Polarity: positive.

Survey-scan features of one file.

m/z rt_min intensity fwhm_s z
574.522 16.84 6.4e1 15 -
520.473 16.84 4.3e1 9 -
498.889 16.84 4.1e1 5 2
665.654 16.84 4.0e1 7 -
558.501 16.84 3.1e1 3 -
421.327 16.84 1.9e1 3 -
656.600 16.84 4.6e1 9 -
657.595 16.84 4.3e1 4 -
585.498 16.84 2.7e1 7 -
143.068 16.84 2.6e1 9 -
495.456 16.84 1.4e1 6 -
652.659 16.85 5.8e1 5 -
560.512 16.85 5.3e1 5 -
668.611 16.85 4.9e1 4 -
680.673 16.85 4.5e1 4 -
551.525 16.86 5.7e1 6 -
635.617 16.86 5.2e1 6 -
706.696 16.86 4.6e1 6 -
549.506 16.86 4.1e1 3 -
732.708 16.86 2.8e1 2 -
726.670 16.86 2.8e1 6 -
103.954 16.86 2.5e1 2 -
717.697 16.86 2.1e1 9 -
581.573 16.87 5.6e1 4 -
586.527 16.87 4.5e1 5 -
514.520 16.87 3.5e1 2 -
573.514 16.87 3.1e1 6 -
486.503 16.87 1.5e1 7 -
581.424 16.87 1.1e1 5 -
633.591 16.88 6.1e1 10 -
619.579 16.88 5.5e1 4 -
565.531 16.88 5.0e1 5 -
675.657 16.88 3.9e1 5 -
661.614 16.88 3.8e1 7 -
702.846 16.88 3.5e1 4 -
487.355 16.88 2.8e1 5 -
729.707 16.88 2.4e1 5 -
471.338 16.88 1.9e1 7 -
681.586 16.89 2.2e1 6 -
738.683 16.89 2.1e1 5 -
